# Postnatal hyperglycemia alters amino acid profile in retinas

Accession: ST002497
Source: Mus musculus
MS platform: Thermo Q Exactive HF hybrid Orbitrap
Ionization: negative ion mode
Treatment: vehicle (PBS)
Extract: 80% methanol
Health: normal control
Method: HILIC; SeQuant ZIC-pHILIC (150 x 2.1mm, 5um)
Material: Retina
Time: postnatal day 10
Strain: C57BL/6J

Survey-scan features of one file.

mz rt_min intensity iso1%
355.0302 9.43 3.4e4 -
403.5553 9.43 3.4e4 33
121.0508 9.43 3.2e4 -
122.0348 9.43 3.0e4 -
110.0348 9.43 3.0e4 -
186.0777 9.43 2.9e4 -
175.0714 9.43 2.8e4 -
150.0662 9.43 2.5e4 -
349.1515 9.43 2.5e4 -
371.1334 9.43 2.4e4 -
159.0666 9.43 2.2e4 -
342.0427 9.43 2.2e4 -
171.0667 9.43 2.0e4 -
134.0348 9.43 2.0e4 -
130.0400 9.43 1.9e4 -
147.0665 9.43 1.9e4 -
162.0663 9.43 1.8e4 -
146.9648 9.43 1.7e4 -
177.0775 9.43 1.7e4 -
108.0191 9.43 1.7e4 -
105.0446 9.43 1.7e4 -
118.0399 9.43 1.5e4 -
149.0459 9.43 1.5e4 -
391.1545 9.45 8.9e4 15
163.0390 9.45 7.9e4 8
371.1676 9.45 5.9e4 -
399.0961 9.45 5.6e4 21
364.0588 9.45 5.0e4 -
205.0822 9.45 3.7e4 -
336.8981 9.45 2.9e4 -
789.2354 9.45 2.9e4 39
243.0617 9.45 2.7e4 -
194.9049 9.45 2.6e4 -
392.0600 9.45 1.9e4 -
392.1463 9.45 1.7e4 -
206.0298 9.48 1.1e5 -
290.0879 9.48 6.1e4 11
212.0751 9.48 5.6e4 -
316.9806 9.48 5.4e4 -
181.0630 9.48 4.5e4 -
119.0491 9.48 4.3e4 -
246.1090 9.48 3.3e4 -
94.9958 9.48 3.1e4 -
273.0284 9.48 2.2e4 -
236.0235 9.48 1.8e4 -
403.1769 9.48 1.6e4 -
300.1197 9.48 1.5e4 -
189.0895 9.50 9.7e4 -
305.0446 9.50 8.6e4 13
239.0031 9.50 6.4e4 -
295.0838 9.50 3.0e4 -
218.0217 9.50 1.8e4 -
461.1791 9.50 1.6e4 -
159.0401 9.50 1.5e4 -
308.9948 9.52 9.4e4 -
338.0856 9.52 7.8e4 17
220.0068 9.52 6.7e4 -
334.9913 9.52 5.7e4 -
138.0218 9.52 4.6e4 -
245.1138 9.52 3.4e4 -
173.0809 9.52 2.8e4 -
241.0937 9.52 2.6e4 -
196.0735 9.52 2.0e4 -
289.1402 9.52 1.6e4 -
522.2457 9.54 4.3e4 27
94.9962 9.54 3.6e4 -
279.0525 9.54 2.9e4 -
145.0509 9.54 2.6e4 -
271.0668 9.54 2.2e4 -
135.0572 9.57 1.0e5 -
293.0488 9.57 9.5e4 11
96.9762 9.57 9.2e4 -
75.0075 9.57 8.6e4 -
135.0010 9.57 7.7e4 -
544.2280 9.57 5.7e4 29
93.0177 9.57 3.5e4 -
326.0725 9.59 3.6e4 -
171.0766 9.59 3.3e4 -
351.1988 9.59 2.5e4 -
416.1421 9.59 2.0e4 -
345.0673 9.59 1.8e4 -
157.0107 9.59 1.8e4 -
91.0365 9.59 1.6e4 -
363.1536 9.61 6.4e4 20
205.8317 9.61 2.4e4 -
326.0620 9.61 2.3e4 -
91.0388 9.61 1.6e4 -
345.1035 9.64 4.4e4 -
332.1249 9.64 4.2e4 20
93.0177 9.64 3.2e4 -
502.2773 9.64 2.8e4 28
524.2593 9.64 2.2e4 -
304.0800 9.64 1.7e4 -
94.9963 9.66 3.3e4 -
94.9630 9.66 3.0e4 -
159.0764 9.66 2.4e4 -
144.0654 9.66 2.0e4 -
135.0576 9.68 4.3e4 -
148.0617 9.71 7.0e4 -
146.0811 9.71 3.0e4 -
224.9986 9.71 2.6e4 -
152.9947 9.71 2.1e4 -
280.1048 9.71 1.8e4 -
160.0968 9.73 1.5e5 7
262.1292 9.73 1.3e5 10
133.0131 9.73 1.0e5 -
141.0158 9.73 1.0e5 -
225.0374 9.73 6.8e4 -
383.2033 9.73 6.5e4 23
158.1175 9.73 4.7e4 -
94.9623 9.73 3.7e4 -
544.3090 9.73 3.5e4 30
203.8336 9.73 3.1e4 -
204.0870 9.73 1.9e4 -
265.0301 9.73 1.8e4 -
364.0520 9.73 1.8e4 -
193.0344 9.73 1.7e4 -
221.1135 9.73 1.6e4 -
211.0006 9.75 1.2e5 -
347.0253 9.75 1.0e5 15
96.9762 9.75 9.7e4 -
220.1184 9.75 8.6e4 9
185.0058 9.75 7.7e4 -
83.0126 9.75 5.3e4 -
209.0659 9.75 3.0e4 -
130.0498 9.75 2.6e4 -
154.0611 9.75 2.3e4 -
218.0485 9.75 2.1e4 -
361.1250 9.75 1.7e4 -
103.0025 9.77 4.2e4 -
350.0725 9.77 2.8e4 -
144.1018 9.77 2.5e4 -
144.0291 9.77 1.8e4 -
91.0386 9.77 1.5e4 -
206.1026 9.79 2.9e4 -
99.0440 9.79 2.4e4 -
191.0551 9.79 2.2e4 -
187.0601 9.79 1.9e4 -
285.5360 9.82 6.2e4 25
175.0238 9.82 3.0e4 -
145.0509 9.82 2.6e4 -
323.0617 9.82 2.2e4 -
355.0517 9.82 2.1e4 -
338.0552 9.82 1.6e4 34
201.0872 9.82 1.5e4 -
437.0700 9.84 4.3e4 -
341.0722 9.84 3.7e4 -
136.8618 9.84 2.3e4 -
344.0399 9.84 2.3e4 -
356.0656 9.84 2.0e4 -
315.0931 9.86 9.7e4 12
252.0655 9.86 7.6e4 8
323.0788 9.86 3.0e4 -
145.0607 9.86 2.3e4 -
212.8340 9.86 2.1e4 -
214.8322 9.86 2.1e4 -
371.0829 9.88 3.1e4 -
353.0724 9.88 2.9e4 -
267.0248 9.88 2.9e4 -
242.0512 9.88 2.8e4 -
367.1050 9.88 2.5e4 -
221.7998 9.88 1.9e4 -
325.0409 9.88 1.9e4 -
173.0922 9.90 6.3e4 -
164.0376 9.90 5.9e4 -
113.0232 9.90 5.2e4 -
161.0444 9.90 4.1e4 -
94.9959 9.90 3.6e4 -
143.0339 9.90 2.2e4 -
308.9948 9.90 2.0e4 -
246.9807 9.90 1.8e4 -
223.7976 9.90 1.8e4 -
157.0108 9.90 1.6e4 -
109.0396 9.93 9.3e4 -
132.0556 9.93 8.3e4 -
145.0509 9.93 6.9e4 -
211.0387 9.93 6.0e4 -
163.0615 9.93 4.7e4 -
131.0351 9.93 4.5e4 -
122.0348 9.93 3.7e4 -
91.0289 9.93 3.7e4 -
148.0505 9.93 3.6e4 -
348.0869 9.93 3.4e4 -
120.0555 9.93 2.9e4 -
133.0508 9.93 2.8e4 -
150.0662 9.93 2.7e4 -
405.0960 9.93 2.7e4 -
171.0661 9.93 2.5e4 -
157.0511 9.93 2.5e4 -
232.9242 9.93 2.0e4 -
170.0515 9.93 1.7e4 -
188.9385 9.95 5.2e4 -
162.9590 9.95 5.2e4 -
122.9664 9.95 4.1e4 -
159.5413 9.95 2.3e4 -
199.0004 9.95 2.3e4 -
153.0158 9.97 4.5e4 -
184.9670 9.97 3.2e4 -
215.0561 9.97 3.0e4 -
194.9390 9.97 2.7e4 -
